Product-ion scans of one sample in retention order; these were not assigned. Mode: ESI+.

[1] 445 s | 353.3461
351.2465 [54] 332.2727 [46] 331.2991 [57] 315.2300 [79] 296.2033 [68] 295.2794 [100] 285.0076 [49] 278.0241 [67] 222.0189 [59] 220.0725 [59]

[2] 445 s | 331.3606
329.2477 [32] 314.2798 [57] 313.2733 [49] 239.2303 [100] 221.2251 [32] 201.0457 [31] 119.0903 [32] 109.0997 [29] 97.1022 [34] 95.0874 [38]

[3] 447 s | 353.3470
338.3390 [45] 335.8841 [49] 332.3047 [37] 331.3026 [87] 313.2953 [100] 295.2865 [40] 270.3057 [48] 189.0870 [54] 160.1364 [46] 125.1318 [65]

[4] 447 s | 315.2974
313.3649 [100] 313.2725 [21] 313.2130 [20] 312.3576 [50] 312.1188 [11] 304.7010 [20] 295.2865 [12] 290.9061 [8] 239.2266 [21] 212.1929 [18]

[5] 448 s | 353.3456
332.3074 [32] 331.3014 [100] 331.2148 [23] 313.3019 [24] 295.2968 [25] 270.3122 [25] 269.0510 [23] 131.0903 [31] 129.0661 [20] 101.0432 [32]

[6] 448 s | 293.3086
275.1918 [32] 274.2231 [30] 273.2195 [39] 249.1001 [41] 161.1334 [64] 161.0567 [42] 160.1334 [100] 158.9669 [30] 143.1180 [41] 140.1094 [41]

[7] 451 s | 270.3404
239.1496 [78] 233.2208 [100] 232.1100 [65] 229.2061 [27] 213.1474 [39] 201.0345 [76] 158.9601 [57] 148.0464 [86] 135.0008 [76] 128.0847 [96]

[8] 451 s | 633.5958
629.9454 [72] 479.1570 [69] 451.9131 [70] 430.9224 [69] 372.7997 [75] 362.9215 [90] 226.9526 [66] 169.0905 [100] 165.0095 [87] 132.9787 [84]

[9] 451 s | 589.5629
555.4318 [62] 545.3682 [100] 543.4045 [96] 498.3027 [82] 425.1753 [73] 333.3872 [84] 291.1538 [69] 270.9831 [62] 260.1061 [91] 249.1409 [67]

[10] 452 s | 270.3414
268.1574 [61] 231.0896 [97] 229.7336 [19] 197.1602 [65] 173.1297 [72] 153.1320 [100] 135.0077 [65]

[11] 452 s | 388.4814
386.3972 [50] 369.2432 [47] 358.1902 [47] 343.1979 [53] 341.8686 [53] 261.1853 [69] 225.0472 [50] 223.0608 [48] 165.0810 [47] 149.0284 [100]

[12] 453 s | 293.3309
275.2609 [51] 273.2115 [46] 249.9077 [45] 246.8598 [56] 169.0672 [43] 161.1349 [54] 160.1328 [100] 142.1247 [52] 140.1086 [64] 112.0749 [59]

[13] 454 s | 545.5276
543.3817 [63] 501.0516 [73] 478.0299 [72] 339.8962 [100] 310.8969 [60] 296.9094 [72] 291.2286 [67] 226.9467 [68] 213.1127 [98] 177.1082 [67]

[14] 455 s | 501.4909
499.2808 [66] 472.4739 [58] 441.2719 [49] 437.2604 [69] 432.9235 [55] 305.1702 [91] 294.9312 [74] 259.1798 [63] 226.9490 [100] 173.0749 [72]

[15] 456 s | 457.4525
455.3121 [66] 441.2844 [43] 439.2055 [60] 420.2506 [87] 311.1742 [89] 303.2269 [77] 301.2277 [75] 256.0471 [51] 193.1193 [100] 162.0101 [62]

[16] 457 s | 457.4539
455.3205 [90] 411.2001 [56] 408.9197 [33] 391.7589 [54] 387.1767 [73] 307.1440 [100] 268.9859 [87] 238.9191 [48] 189.9115 [46] 141.1611 [67]

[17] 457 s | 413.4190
411.3438 [100] 411.2404 [43] 411.0911 [56] 371.1576 [49] 349.3366 [97] 343.2388 [65] 231.2108 [46] 227.1416 [73] 206.2131 [83] 142.0300 [54]

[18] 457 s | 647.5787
627.3917 [86] 578.8281 [75] 539.1602 [94] 515.8744 [92] 430.9173 [73] 385.1553 [69] 356.9039 [82] 325.2350 [71] 292.2550 [100] 184.8918 [92]

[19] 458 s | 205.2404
196.1197 [32] 163.1466 [44] 149.1317 [100] 135.1137 [89] 109.0998 [32] 107.0911 [55] 95.1341 [20] 95.0863 [74] 93.0631 [45]

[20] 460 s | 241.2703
223.2046 [99] 205.1945 [100] 184.0999 [24] 149.1322 [22] 139.1103 [22] 135.1171 [24] 122.1056 [32] 119.0839 [23] 116.0550 [28] 93.0700 [31]

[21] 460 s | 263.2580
261.1307 [100] 260.8544 [15] 239.1435 [46] 189.1445 [24] 145.0166 [22]

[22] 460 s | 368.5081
366.4001 [49] 363.1591 [31] 331.8306 [20] 321.2071 [49] 314.7430 [71] 301.8735 [39] 270.3233 [100] 144.1711 [53] 142.1604 [61]

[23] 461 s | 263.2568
261.1331 [100] 245.2524 [40] 139.9838 [21] 135.0030 [27] 119.0035 [31]

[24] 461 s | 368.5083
366.4116 [43] 351.3771 [63] 293.1192 [48] 273.2345 [35] 270.3162 [47] 265.1424 [50] 229.1519 [42] 179.0302 [39] 144.1743 [100] 123.1146 [41]

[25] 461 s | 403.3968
401.1671 [10] 367.3264 [7] 356.1483 [6] 330.2051 [7] 270.9658 [9] 265.9561 [6] 197.9824 [6] 172.1361 [10] 171.1379 [100] 165.1603 [9]

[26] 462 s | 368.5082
366.9032 [36] 366.4105 [100] 328.8759 [39] 282.3202 [51] 270.3120 [55] 245.8916 [42] 220.9323 [61] 144.1731 [65] 142.1627 [65]

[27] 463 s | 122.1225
119.9386 [30] 108.0754 [59] 107.0711 [100] 106.0607 [33] 105.9520 [49] 103.9526 [67]

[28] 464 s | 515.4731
513.2164 [78] 485.8092 [100] 482.7924 [100] 473.0061 [78] 383.9382 [82] 308.8901 [100] 264.9290 [85] 243.9397 [78] 184.0650 [72] 175.0385 [70]

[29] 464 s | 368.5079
366.4079 [78] 366.2791 [98] 366.1611 [74] 365.2403 [100] 315.2906 [72] 311.2339 [80] 270.3223 [92] 232.9022 [82] 188.9313 [86] 144.1746 [82]

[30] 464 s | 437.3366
417.9535 [55] 393.1781 [64] 389.8987 [75] 389.1761 [89] 379.2122 [85] 371.1617 [75] 352.8972 [60] 331.2984 [62] 286.0403 [87] 233.9083 [100]

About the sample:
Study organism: Homo sapiens
Instrument: maXis
Study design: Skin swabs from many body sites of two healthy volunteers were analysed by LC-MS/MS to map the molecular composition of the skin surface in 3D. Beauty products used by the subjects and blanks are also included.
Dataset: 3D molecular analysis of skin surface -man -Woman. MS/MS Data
